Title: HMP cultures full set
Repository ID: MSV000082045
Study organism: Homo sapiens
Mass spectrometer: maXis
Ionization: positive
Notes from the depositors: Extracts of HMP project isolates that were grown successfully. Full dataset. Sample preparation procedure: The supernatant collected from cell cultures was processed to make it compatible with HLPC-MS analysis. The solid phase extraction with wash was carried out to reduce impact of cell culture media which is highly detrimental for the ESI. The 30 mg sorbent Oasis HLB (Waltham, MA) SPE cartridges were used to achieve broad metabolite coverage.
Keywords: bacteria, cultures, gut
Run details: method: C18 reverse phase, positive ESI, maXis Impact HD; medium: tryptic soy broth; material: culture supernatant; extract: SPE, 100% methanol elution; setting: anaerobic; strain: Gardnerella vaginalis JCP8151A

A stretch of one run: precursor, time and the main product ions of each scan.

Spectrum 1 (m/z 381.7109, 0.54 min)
• 84.0444  4
• 84.0802  5
• 91.0522  8
• 101.0696  2
• 119.0486  6
• 129.0634  3
• 129.1021  26
• 136.0751  100
• 137.0788  8
• 147.0433  10
• 156.0772  2
• 181.0971  13
• 215.1385  18
• 239.1502  10
• 240.1339  10
• 257.1254  2
• 257.1621  7
• 275.1043  4
• 291.1724  4
• 292.1282  6
• 300.1785  3
• 343.2299  6
• 358.7090  3
• 364.6906  4
• 367.2059  4
• 368.1929  4
• 373.2013  3
• 381.7125  7

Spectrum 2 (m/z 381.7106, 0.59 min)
• 84.0789  7
• 91.0532  13
• 101.0691  6
• 119.0472  15
• 128.0801  3
• 129.0712  4
• 129.1008  25
• 136.0747  100
• 137.0773  8
• 139.0906  3
• 147.0426  7
• 156.0788  3
• 181.0969  16
• 215.1386  16
• 216.1399  4
• 239.1498  6
• 240.1337  12
• 257.1662  3
• 264.1370  4
• 275.1010  4
• 283.1587  3
• 291.1744  5
• 292.1198  3
• 343.2256  3
• 358.7058  5
• 364.1868  3
• 373.1972  3
• 381.7101  8

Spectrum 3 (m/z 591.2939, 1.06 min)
• 110.0726  40
• 129.1062  8
• 138.0645  12
• 138.1220  8
• 146.0960  8
• 178.1331  24
• 201.1178  8
• 223.1504  26
• 224.1413  13
• 235.0899  14
• 236.0952  8
• 237.1054  9
• 239.1530  12
• 251.1519  8
• 293.1415  7
• 298.0815  7
• 314.1352  8
• 332.1429  32
• 350.1923  9
• 351.1744  10
• 367.1690  9
• 379.2145  13
• 425.7170  10
• 431.6909  10
• 474.2477  14
• 517.7596  11
• 573.3242  8
• 591.2946  100

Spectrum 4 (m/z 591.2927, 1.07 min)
• 86.0970  11
• 110.0721  15
• 128.0823  7
• 129.1077  7
• 138.0641  11
• 149.0780  8
• 155.9751  10
• 178.1365  15
• 190.0729  7
• 191.0894  8
• 205.0968  7
• 223.1541  30
• 224.1421  8
• 224.1702  8
• 235.0903  8
• 240.1331  11
• 251.1559  12
• 261.1247  7
• 267.1287  8
• 306.1389  7
• 332.1442  23
• 333.1448  8
• 424.7226  9
• 475.2455  8
• 517.7706  12
• 536.2798  8
• 582.2837  8
• 591.2957  100

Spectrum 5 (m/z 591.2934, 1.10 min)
• 93.0433  6
• 110.0700  47
• 111.0749  5
• 129.0968  10
• 138.0906  5
• 178.1358  8
• 185.0825  6
• 196.1065  5
• 223.1578  11
• 232.1432  5
• 235.0880  5
• 241.0327  5
• 275.0916  8
• 332.1441  38
• 333.1500  6
• 371.1381  6
• 397.7162  5
• 425.2224  6
• 437.2529  6
• 455.7860  6
• 497.9106  7
• 503.7684  6
• 517.7670  6
• 532.2930  5
• 582.2852  11
• 583.2894  6
• 588.3219  6
• 591.2919  100

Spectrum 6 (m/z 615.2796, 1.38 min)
• 84.0444  11
• 84.0823  18
• 129.1018  71
• 131.1017  8
• 150.0437  9
• 163.0927  8
• 164.9482  8
• 181.0981  12
• 199.1093  10
• 205.0960  9
• 223.0767  9
• 223.1286  10
• 223.9428  9
• 233.0406  9
• 240.1341  13
• 247.1131  55
• 248.1133  12
• 269.0714  10
• 307.2081  9
• 327.0879  11
• 329.1485  10
• 351.1711  20
• 355.0117  9
• 369.1758  26
• 376.8625  13
• 395.4035  12
• 450.2227  8
• 615.2842  100

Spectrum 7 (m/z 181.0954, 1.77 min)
• 95.0867  7
• 96.9961  7
• 100.9405  7
• 106.9398  5
• 107.9493  10
• 108.9611  6
• 108.9859  6
• 112.9899  4
• 113.9622  30
• 115.0379  7
• 125.0723  24
• 125.1159  6
• 128.9518  5
• 137.1387  7
• 138.9509  7
• 141.9585  40
• 143.0638  8
• 148.9742  5
• 151.0155  9
• 153.1014  5
• 157.9811  11
• 159.0478  8
• 159.9669  43
• 161.0411  5
• 170.9624  9
• 176.9778  9
• 177.9780  8
• 181.0956  100

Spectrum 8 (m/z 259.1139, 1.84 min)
• 84.0799  7
• 85.0629  10
• 98.0598  8
• 113.0686  8
• 120.0535  11
• 129.0219  5
• 129.1052  10
• 131.0938  9
• 132.9997  10
• 136.0671  6
• 147.1141  6
• 156.0824  6
• 157.0852  10
• 184.0837  7
• 185.1718  6
• 186.1175  6
• 186.1380  12
• 191.0015  8
• 197.9055  8
• 210.9273  15
• 215.0463  7
• 218.9309  11
• 218.9700  8
• 232.8099  5
• 236.9061  9
• 237.0419  11
• 257.0679  5
• 259.1137  100

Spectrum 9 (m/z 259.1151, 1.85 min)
• 84.0795  16
• 85.0659  10
• 86.0949  11
• 90.9762  10
• 98.9759  7
• 101.1089  9
• 116.0640  10
• 120.0802  10
• 121.1025  7
• 130.0999  10
• 130.9077  7
• 136.0480  11
• 136.0724  13
• 152.0765  8
• 159.1006  11
• 168.1341  7
• 179.1273  6
• 182.0819  8
• 184.9902  9
• 186.1217  7
• 190.1729  8
• 191.1201  8
• 209.9733  6
• 228.1285  7
• 231.1259  7
• 237.0324  7
• 237.9459  7
• 259.1152  100

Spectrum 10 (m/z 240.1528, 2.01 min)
• 86.0951  100
• 87.0988  22
• 93.0486  7
• 110.0706  97
• 111.0709  18
• 112.1141  7
• 120.0557  5
• 125.1062  5
• 129.1021  8
• 133.0638  8
• 138.0581  6
• 154.0926  8
• 158.9168  7
• 159.0082  7
• 163.0611  6
• 166.0562  23
• 167.0547  12
• 181.1082  7
• 182.1610  8
• 183.1481  17
• 200.1069  7
• 217.1504  21
• 223.1190  7
• 223.1573  11
• 229.0738  8
• 229.1579  21
• 234.1201  14
• 235.1187  19

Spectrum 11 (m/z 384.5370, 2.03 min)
• 84.0425  17
• 86.0947  26
• 101.0705  31
• 110.0700  62
• 155.0924  26
• 169.1311  17
• 183.1496  23
• 189.1270  7
• 197.1283  22
• 199.1092  8
• 211.1458  21
• 217.1189  31
• 237.1266  15
• 249.0972  9
• 259.1325  17
• 266.1228  35
• 270.8194  20
• 286.1761  76
• 287.1788  10
• 296.1601  20
• 301.1516  7
• 308.6750  8
• 314.1715  17
• 315.1521  45
• 363.1776  100
• 363.6783  17
• 364.1790  11
• 378.8692  14

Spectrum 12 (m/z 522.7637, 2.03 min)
• 84.0454  19
• 86.0946  49
• 87.1036  20
• 102.0562  29
• 116.0686  16
• 129.1003  51
• 130.0494  20
• 131.1157  26
• 148.0590  27
• 235.0932  12
• 240.1351  22
• 242.1530  21
• 286.1408  21
• 310.1620  12
• 331.1392  12
• 332.1444  100
• 333.1490  23
• 335.2061  13
• 356.1851  32
• 356.6906  16
• 391.7408  15
• 449.2334  16
• 449.7557  19
• 451.4961  19
• 472.2350  44
• 473.2467  12
• 513.7597  12
• 522.7664  31

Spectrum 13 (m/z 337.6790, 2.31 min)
• 84.0441  5
• 101.0706  1
• 115.0860  2
• 120.0796  2
• 130.0495  12
• 136.0749  6
• 143.1176  65
• 144.1203  5
• 147.0760  17
• 166.0949  1
• 171.1128  15
• 172.1154  2
• 198.1238  1
• 202.1210  1
• 226.1180  1
• 227.1027  10
• 228.1062  1
• 233.1283  17
• 234.1317  2
• 244.1288  100
• 245.1316  12
• 246.1342  2
• 261.1232  14
• 262.1264  2
• 268.1656  4
• 330.1816  2

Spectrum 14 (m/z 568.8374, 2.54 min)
• 84.0802  2
• 86.0959  5
• 115.0859  4
• 129.1021  7
• 133.0600  3
• 183.1492  2
• 197.1285  3
• 198.1233  7
• 213.0873  7
• 214.1557  1
• 215.1395  1
• 226.1187  19
• 227.1198  2
• 228.1705  3
• 230.1132  100
• 231.1158  11
• 232.1189  1
• 242.1504  1
• 243.1336  1
• 329.1826  3
• 339.2025  7
• 371.1916  1
• 404.7505  1
• 440.2525  1
• 454.2829  1
• 468.2452  5
• 469.2500  2
• 566.3645  1

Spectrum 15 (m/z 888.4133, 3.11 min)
• 180.1009  7
• 219.1116  9
• 230.1120  4
• 245.1151  8
• 284.1143  5
• 286.1740  6
• 326.1680  4
• 336.1374  4
• 344.1824  16
• 383.2177  4
• 419.1584  7
• 454.1802  4
• 458.2350  5
• 468.1717  4
• 517.2413  7
• 518.2431  6
• 551.1888  4
• 556.3128  4
• 557.2974  10
• 563.2407  6
• 588.7631  4
• 660.2993  10
• 686.2451  4
• 741.3007  4
• 743.3364  4
• 789.3469  37
• 790.3485  21
• 888.4143  100

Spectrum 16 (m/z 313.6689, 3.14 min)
• 83.0504  5
• 86.0983  10
• 105.0448  9
• 116.0696  65
• 118.0451  7
• 136.0435  5
• 142.0825  6
• 158.0102  5
• 160.0518  22
• 161.0513  12
• 178.0596  83
• 179.0601  8
• 188.0488  10
• 200.1642  7
• 205.0729  9
• 206.0556  39
• 217.0785  9
• 255.1175  6
• 263.1575  5
• 273.1337  100
• 274.1375  19
• 275.1410  5
• 282.1036  5
• 294.1719  5
• 295.2303  6
• 301.1024  8
• 301.1296  29
• 302.1329  12

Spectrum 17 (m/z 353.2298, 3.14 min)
• 82.0656  5
• 123.0848  8
• 130.0661  6
• 158.0987  5
• 159.0446  7
• 162.1316  6
• 169.0447  5
• 181.0903  8
• 192.0915  5
• 244.1212  9
• 249.1043  5
• 261.1371  9
• 262.1117  7
• 269.0782  5
• 270.1141  5
• 278.0254  5
• 281.0345  4
• 285.1140  4
• 293.1493  10
• 296.1882  7
• 306.1234  5
• 323.1964  5
• 331.3536  5
• 333.1451  8
• 333.6504  5
• 347.0515  7
• 351.2094  17
• 353.2300  100

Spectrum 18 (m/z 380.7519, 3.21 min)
• 86.1001  11
• 107.0606  10
• 109.0628  8
• 116.0705  100
• 118.0359  7
• 122.0706  17
• 136.0877  16
• 143.0866  6
• 146.0766  11
• 164.0840  20
• 165.0730  6
• 167.1192  8
• 174.1240  14
• 176.1220  7
• 177.0205  8
• 182.0895  28
• 183.0918  8
• 222.1013  7
• 250.1616  7
• 253.1911  8
• 287.1937  7
• 294.2143  83
• 301.1316  6
• 323.1743  7
• 346.1891  7
• 352.6562  7
• 379.1774  13
• 379.2116  12

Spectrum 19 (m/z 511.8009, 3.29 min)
• 100.0752  2
• 127.0827  2
• 133.0574  4
• 142.0857  47
• 143.0876  3
• 155.0836  3
• 183.1528  1
• 213.0868  10
• 215.1405  1
• 229.1354  2
• 230.1131  100
• 231.1166  13
• 254.2111  90
• 255.2140  15
• 256.2144  2
• 257.1267  1
• 257.2118  1
• 282.8500  1
• 337.2254  13
• 338.2230  2
• 339.2306  1
• 340.7068  1
• 365.2184  13
• 366.2217  1
• 366.2396  1
• 401.2794  13
• 429.2764  14
• 430.2799  4

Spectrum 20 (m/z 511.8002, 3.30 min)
• 133.0599  5
• 142.0856  25
• 143.0882  3
• 155.0821  3
• 183.1509  1
• 213.0862  9
• 230.1131  100
• 231.1168  12
• 232.1192  1
• 252.1326  2
• 254.2115  74
• 255.2147  13
• 256.2156  1
• 337.2228  12
• 338.2228  2
• 340.7003  2
• 365.2175  13
• 366.2175  2
• 401.2794  12
• 402.2812  4
• 429.2736  17
• 430.2772  5
• 431.2788  1

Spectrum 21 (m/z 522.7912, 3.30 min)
• 82.0658  4
• 132.0831  6
• 142.0857  90
• 143.0889  5
• 230.1134  12
• 246.1180  5
• 247.9298  6
• 254.2102  100
• 255.2134  16
• 256.2191  8
• 257.1305  5
• 337.2186  5
• 359.2020  9
• 360.2056  5
• 373.2240  5
• 401.2810  10
• 429.2754  11
• 430.2768  7
• 436.7179  15
• 437.2179  15
• 466.7289  13
• 467.2273  6
• 506.2747  7
• 507.2803  6
• 514.2777  20
• 514.7807  12
• 515.2808  5
• 522.7916  95

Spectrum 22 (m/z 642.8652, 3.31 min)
• 84.0800  4
• 133.0641  6
• 136.0723  5
• 142.0851  4
• 144.1042  14
• 154.1231  6
• 155.0798  6
• 183.1503  8
• 213.0855  6
• 230.1142  100
• 231.1192  16
• 256.2274  37
• 257.2360  5
• 263.1355  5
• 315.1772  3
• 331.9249  4
• 360.1899  16
• 365.2225  7
• 371.2079  4
• 420.2926  4
• 423.2436  4
• 447.2820  7
• 514.3267  4
• 528.3101  5
• 538.8801  4
• 550.2363  4
• 609.3430  10
• 610.3517  5

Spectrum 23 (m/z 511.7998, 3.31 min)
• 82.0641  1
• 86.0969  1
• 127.0829  1
• 133.0601  5
• 142.0856  23
• 143.0891  2
• 183.1507  2
• 212.1032  1
• 213.0885  9
• 214.0890  1
• 229.1306  1
• 230.1131  100
• 231.1145  9
• 252.1289  3
• 254.2117  80
• 255.2137  10
• 256.2155  1
• 337.2225  10
• 338.2301  2
• 340.7080  2
• 341.2049  1
• 365.2178  9
• 366.2223  2
• 401.2802  8
• 402.2776  3
• 429.2744  14
• 430.2768  3

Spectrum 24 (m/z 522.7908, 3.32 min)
• 142.0857  37
• 161.0777  4
• 190.0768  5
• 201.1269  4
• 209.0044  6
• 217.1276  5
• 230.1144  19
• 254.2114  78
• 255.2125  16
• 256.1023  4
• 330.1303  5
• 360.2083  7
• 381.7662  5
• 428.2032  5
• 429.2762  18
• 430.2402  5
• 430.2808  6
• 436.7159  5
• 437.2262  9
• 466.2708  5
• 466.7321  13
• 467.2255  8
• 483.2794  5
• 488.1400  5
• 502.2599  6
• 514.2832  9
• 514.7634  5
• 522.7901  100

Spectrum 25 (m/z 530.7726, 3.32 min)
• 115.9586  7
• 142.0852  15
• 160.0334  6
• 188.0863  9
• 197.0630  6
• 205.1692  6
• 205.9764  7
• 229.1607  12
• 251.1156  7
• 255.2082  8
• 271.9157  7
• 273.1213  6
• 276.1193  10
• 330.7011  7
• 375.2263  9
• 411.6559  7
• 438.6967  7
• 454.4678  10
• 458.2893  7
• 467.7336  9
• 471.0333  7
• 486.2664  12
• 513.1710  7
• 522.2570  44
• 522.7671  19
• 523.2749  9
• 524.2574  6
• 530.7805  100

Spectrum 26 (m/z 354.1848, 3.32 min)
• 94.0307  8
• 98.0957  8
• 106.0768  8
• 112.9977  8
• 122.0238  13
• 128.0687  9
• 142.0855  14
• 154.0167  9
• 158.0886  14
• 168.1432  8
• 193.1031  13
• 195.0222  8
• 209.1094  11
• 228.0838  10
• 240.2316  8
• 244.1252  8
• 250.9327  10
• 251.1163  11
• 271.1238  8
• 292.1050  10
• 293.1218  8
• 320.1295  8
• 333.1467  8
• 335.0997  8
• 347.1747  9
• 351.6654  12
• 352.2170  11
• 352.2940  100

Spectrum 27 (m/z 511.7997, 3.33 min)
• 101.0718  2
• 120.0801  3
• 126.0552  3
• 133.0592  4
• 142.0845  28
• 155.0757  3
• 213.0875  14
• 215.1419  5
• 230.1133  100
• 231.1115  8
• 245.1099  2
• 251.1788  3
• 252.1374  3
• 254.2115  74
• 255.2152  11
• 257.1419  2
• 274.0530  2
• 330.6847  3
• 337.2259  11
• 365.2179  12
• 374.1053  3
• 392.2294  3
• 401.2779  8
• 401.3206  3
• 402.2797  3
• 405.8865  2
• 429.2735  18
• 430.2822  3

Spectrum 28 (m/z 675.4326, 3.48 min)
• 128.0585  3
• 132.0635  3
• 133.0253  4
• 146.0599  3
• 148.0743  30
• 149.0847  5
• 176.0713  3
• 190.0871  7
• 208.0958  34
• 209.0898  7
• 229.1531  56
• 230.1611  13
• 244.0303  4
• 297.1689  4
• 320.2208  100
• 321.2249  12
• 360.1955  3
• 419.2901  28
• 420.2837  8
• 426.2267  4
• 447.2846  77
• 448.2901  19
• 493.3072  5
• 502.4106  4
• 551.9600  3
• 568.5281  3
• 589.0552  5
• 675.4300  32

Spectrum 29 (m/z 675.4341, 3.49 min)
• 120.0571  13
• 121.0622  7
• 129.0671  6
• 133.0527  5
• 148.0741  50
• 149.0788  10
• 190.0876  20
• 208.0980  41
• 229.1553  49
• 230.1755  14
• 240.2044  5
• 242.1741  6
• 263.0267  6
• 320.2229  100
• 321.2230  19
• 328.2159  6
• 360.1935  9
• 376.1793  5
• 392.6736  8
• 414.9272  7
• 419.2884  31
• 447.2883  48
• 448.2947  12
• 560.5113  6
• 570.2633  6
• 591.4451  8
• 636.2902  7
• 637.6473  6

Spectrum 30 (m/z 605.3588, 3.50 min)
• 86.0909  10
• 120.0787  16
• 164.0749  8
• 167.1178  9
• 195.1089  11
• 197.1376  8
• 227.0959  10
• 235.0133  8
• 245.1115  100
• 246.0852  9
• 246.1163  18
• 254.2106  9
• 256.2240  35
• 294.2163  8
• 309.1459  9
• 342.1792  10
• 384.0103  8
• 400.1267  10
• 401.2838  10
• 428.9004  8
• 445.4290  8
• 455.2629  18
• 458.6772  8
• 463.6831  9
• 479.7009  9
• 519.9833  8
• 529.2123  10
• 583.3180  27

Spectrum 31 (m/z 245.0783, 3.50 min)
• 97.9907  3
• 109.0981  4
• 120.0808  4
• 120.9875  2
• 150.0125  4
• 173.0807  5
• 177.0148  4
• 181.0835  2
• 193.0074  5
• 198.9877  4
• 205.0110  3
• 208.0754  3
• 221.9869  2
• 223.0484  4
• 245.0786  100

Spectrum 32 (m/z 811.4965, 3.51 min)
• 132.0805  1
• 142.0857  28
• 143.0882  3
• 155.0853  2
• 183.1468  1
• 201.1375  1
• 229.1556  9
• 230.1604  2
• 254.2110  100
• 255.2139  16
• 256.2176  2
• 257.1265  2
• 286.1783  4
• 383.2300  14
• 384.2254  3
• 401.2804  3
• 429.2725  5
• 430.2783  1
• 583.3405  2
• 811.4969  46

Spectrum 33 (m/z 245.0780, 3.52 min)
• 98.0606  25
• 120.0855  11
• 131.0026  12
• 161.0645  7
• 169.0821  10
• 171.1485  11
• 200.9466  9
• 204.9939  9
• 213.9843  9
• 215.0576  8
• 226.2152  4
• 229.0535  7
• 245.0815  100

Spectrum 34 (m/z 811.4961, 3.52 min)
• 132.0800  1
• 142.0856  28
• 143.0882  2
• 155.0793  1
• 201.1403  1
• 229.1547  7
• 230.1544  2
• 254.2108  100
• 255.2146  20
• 256.2197  1
• 286.1748  4
• 383.2271  16
• 384.2302  3
• 401.2805  3
• 429.2760  7
• 430.2737  2
• 583.3447  2
• 811.4970  53

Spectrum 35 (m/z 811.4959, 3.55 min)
• 91.0002  5
• 133.0601  5
• 142.0606  11
• 142.0830  12
• 155.0849  8
• 178.1340  6
• 201.1386  5
• 211.1417  5
• 229.1539  14
• 231.1607  5
• 254.2105  100
• 255.2120  12
• 337.2324  6
• 372.0847  5
• 375.1496  6
• 383.2269  19
• 384.2240  5
• 429.2750  8
• 430.2724  6
• 468.2012  5
• 481.0225  5
• 583.0096  6
• 589.3068  6
• 592.0826  6
• 607.6647  5
• 706.7962  6
• 711.6846  5
• 811.4851  42

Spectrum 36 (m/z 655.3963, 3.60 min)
• 84.0441  16
• 91.0605  15
• 118.0836  21
• 135.0052  13
• 142.0871  13
• 195.1121  21
• 217.1376  32
• 221.1008  13
• 227.1046  29
• 234.1629  15
• 254.2099  29
• 256.2305  51
• 326.1664  16
• 330.2302  15
• 338.1315  16
• 342.1817  37
• 344.1844  98
• 345.1809  22
• 383.2888  17
• 383.3447  16
• 427.2713  26
• 445.1458  18
• 455.2675  20
• 466.7581  14
• 474.7514  15
• 583.3278  100
• 585.3118  14
• 593.0055  15

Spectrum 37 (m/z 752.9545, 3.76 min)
• 84.0428  6
• 101.0679  5
• 142.0832  7
• 217.1369  11
• 227.1005  17
• 229.1200  9
• 242.1575  6
• 245.1190  6
• 254.2124  79
• 255.2167  15
• 344.1818  100
• 345.1850  9
• 345.2238  6
• 353.2850  7
• 381.2729  6
• 387.2643  10
• 387.7582  6
• 460.7985  6
• 472.2374  6
• 480.3468  23
• 517.3328  11
• 517.8345  10
• 518.3542  6
• 579.4130  48
• 580.4130  11
• 583.3277  29
• 584.3246  11
• 682.3929  6

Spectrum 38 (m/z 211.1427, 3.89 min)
• 80.9474  13
• 86.0977  19
• 99.9645  5
• 109.0601  6
• 125.9861  7
• 128.9849  7
• 129.0271  9
• 133.0259  7
• 136.0096  7
• 136.9467  5
• 138.1256  11
• 144.0042  11
• 151.1111  22
• 155.1402  8
• 161.9780  8
• 170.9608  4
• 171.0084  11
• 177.1221  8
• 183.0210  7
• 183.1506  5
• 187.0276  4
• 192.9529  5
• 211.1453  100

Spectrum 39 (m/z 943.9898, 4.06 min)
• 170.9937  9
• 228.8312  8
• 248.8848  6
• 327.1053  6
• 344.8907  7
• 371.0689  9
• 380.1616  7
• 408.0125  6
• 442.9222  7
• 454.4465  6
• 473.2272  11
• 494.8546  6
• 494.9753  6
• 536.0868  6
• 546.8964  6
• 581.8061  6
• 598.7813  6
• 671.7857  9
• 676.8847  9
• 692.8803  7
• 697.6912  7
• 704.1372  6
• 704.7887  7
• 859.9589  7
• 861.0658  6
• 875.8417  7
• 928.7243  11
• 943.9902  100

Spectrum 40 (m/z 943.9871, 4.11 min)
• 119.0011  6
• 127.0366  9
• 161.0130  7
• 166.9774  8
• 170.0985  8
• 264.9547  6
• 313.0844  7
• 337.9683  9
• 428.9000  6
• 529.9077  6
• 537.2982  7
• 540.8807  8
• 558.8149  8
• 622.9952  6
• 669.8392  6
• 686.8185  12
• 690.9293  8
• 691.9377  6
• 710.0038  6
• 735.3972  7
• 746.8806  6
• 771.2117  7
• 813.6360  7
• 816.1004  7
• 828.8009  8
• 883.3325  8
• 928.4218  7
• 943.9888  100

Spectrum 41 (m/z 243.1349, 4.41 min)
• 100.9922  9
• 113.0645  9
• 120.0698  9
• 125.0305  7
• 144.0554  11
• 154.0796  11
• 179.1489  9
• 217.1374  5
• 219.0246  6
• 243.1366  100

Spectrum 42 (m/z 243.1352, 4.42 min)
• 84.9567  7
• 101.9500  9
• 120.0784  12
• 129.1055  6
• 130.0653  10
• 143.9969  6
• 145.9774  12
• 150.9983  6
• 162.0281  7
• 165.0721  9
• 165.0971  7
• 170.9744  7
• 181.0853  7
• 197.0770  8
• 199.1722  4
• 200.0707  6
• 218.9260  11
• 219.0157  6
• 238.0032  5
• 243.1346  100

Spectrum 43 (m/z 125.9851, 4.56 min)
• 84.9591  100
• 88.0248  7
• 102.9701  7
• 112.9919  6
• 115.9454  11

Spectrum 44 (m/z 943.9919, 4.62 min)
• 173.0690  11
• 176.9347  10
• 186.1268  8
• 192.9575  10
• 259.0874  15
• 272.9091  11
• 285.9066  10
• 316.9742  13
• 319.2392  12
• 354.7320  7
• 365.1329  6
• 446.2681  7
• 505.0008  7
• 547.8286  7
• 576.8782  12
• 645.2123  8
• 713.9247  7
• 720.6095  9
• 730.8357  11
• 738.1059  7
• 757.7805  7
• 762.3263  7
• 768.6929  7
• 837.9267  8
• 858.8466  12
• 864.9127  7
• 867.6197  10
• 943.9966  100

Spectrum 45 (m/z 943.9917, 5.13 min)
• 125.0265  7
• 181.0476  8
• 183.1180  7
• 187.0270  9
• 229.0534  10
• 279.3465  7
• 363.8759  8
• 371.9242  10
• 381.1835  7
• 398.2310  11
• 422.7698  7
• 437.9763  8
• 439.8754  6
• 479.3417  9
• 505.9272  6
• 509.2341  9
• 543.0544  10
• 564.9665  6
• 728.2888  7
• 756.2499  8
• 764.9438  6
• 786.0692  13
• 786.8114  9
• 813.8772  8
• 830.4032  11
• 863.2249  7
• 867.5051  12
• 943.9947  100

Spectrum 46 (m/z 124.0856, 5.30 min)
• 84.9579  12
• 99.9414  6
• 105.0680  8
• 107.0753  8
• 124.0858  100

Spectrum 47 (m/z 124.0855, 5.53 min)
• 84.9688  9
• 100.0299  11
• 106.0710  9
• 107.0744  7
• 124.0867  100

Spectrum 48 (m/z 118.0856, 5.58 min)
• 78.9913  16
• 91.0541  10
• 93.9477  5
• 94.9419  21
• 112.9519  10
• 115.9989  11
• 118.0877  100

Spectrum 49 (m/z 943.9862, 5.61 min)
• 107.9669  10
• 150.9973  7
• 233.1058  16
• 247.1734  9
• 260.9835  9
• 277.1874  8
• 289.9574  8
• 306.7546  8
• 319.0529  10
• 342.9284  7
• 349.1527  8
• 381.8783  8
• 388.8058  7
• 390.8959  8
• 400.9910  11
• 482.7979  10
• 496.9008  8
• 499.0791  8
• 500.7610  8
• 503.2141  7
• 532.0933  9
• 538.7496  8
• 550.7922  8
• 704.9115  9
• 728.9456  9
• 772.7903  8
• 871.2746  11
• 943.9874  100

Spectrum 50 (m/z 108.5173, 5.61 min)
• 77.9984  22
• 87.0041  100
• 88.0034  10
• 94.0122  21
• 95.0149  14
• 96.0082  36
• 98.0140  7

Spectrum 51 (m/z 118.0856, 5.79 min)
• 94.9440  16
• 118.0851  100
